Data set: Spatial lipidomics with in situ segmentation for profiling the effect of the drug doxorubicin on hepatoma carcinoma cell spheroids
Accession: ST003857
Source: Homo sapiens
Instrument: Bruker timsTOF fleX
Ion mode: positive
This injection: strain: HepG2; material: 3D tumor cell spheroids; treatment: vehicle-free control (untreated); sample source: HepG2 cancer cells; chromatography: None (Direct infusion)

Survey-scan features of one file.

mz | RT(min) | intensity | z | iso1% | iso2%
496.716 | 0.26 | 4.5e4 | - | - | -
382.821 | 0.26 | 3.9e4 | - | - | -
381.814 | 0.26 | 2.5e4 | - | - | -
273.036 | 0.26 | 3.9e4 | 1 | 17 | -
361.968 | 0.31 | 8.8e4 | - | - | -
362.974 | 0.31 | 3.6e4 | 1 | 17 | 5
344.965 | 0.31 | 3.3e4 | - | - | -
365.101 | 0.33 | 2.7e4 | - | - | -
365.013 | 0.33 | 2.5e4 | 1 | 16 | -
273.036 | 0.34 | 4.1e4 | 1 | 15 | 3
361.968 | 0.35 | 6.9e4 | 1 | 37 | 7
344.965 | 0.35 | 2.7e4 | 1 | 15 | -
361.968 | 0.36 | 5.3e4 | 1 | 39 | -
273.036 | 0.36 | 3.1e4 | 1 | 15 | -
344.965 | 0.36 | 2.0e4 | 1 | 22 | -
361.968 | 0.38 | 4.3e4 | 1 | 38 | 7
273.036 | 0.38 | 2.9e4 | 1 | 15 | -
361.968 | 0.39 | 4.0e4 | 1 | 34 | 7
273.036 | 0.39 | 2.9e4 | 1 | 16 | -
273.036 | 0.40 | 3.4e4 | 1 | 18 | -
361.968 | 0.41 | 4.7e4 | 1 | 35 | 7
361.968 | 0.42 | 6.5e4 | - | - | -
362.974 | 0.42 | 2.8e4 | 1 | 17 | 6
344.965 | 0.42 | 2.8e4 | 1 | 18 | 5
273.036 | 0.42 | 5.6e4 | 1 | 16 | 3
361.968 | 0.44 | 6.0e4 | - | - | -
273.036 | 0.44 | 3.9e4 | 1 | 16 | -
362.974 | 0.44 | 2.5e4 | 1 | 20 | -
344.965 | 0.44 | 2.2e4 | 1 | 18 | -
273.036 | 0.45 | 3.3e4 | 1 | 17 | 3
361.968 | 0.45 | 6.3e4 | 1 | 39 | 7
344.965 | 0.45 | 2.5e4 | 1 | 19 | -
365.101 | 0.46 | 2.0e4 | 1 | 13 | 3
273.036 | 0.46 | 4.0e4 | 1 | 15 | -
365.101 | 0.46 | 2.8e4 | - | - | -
273.036 | 0.48 | 3.7e4 | 1 | 17 | -
382.821 | 0.49 | 4.4e4 | 1 | 9 | -
361.968 | 0.49 | 1.0e5 | 1 | 39 | 7
344.965 | 0.49 | 3.8e4 | 1 | 19 | -
496.716 | 0.50 | 4.4e4 | 1 | 8 | -
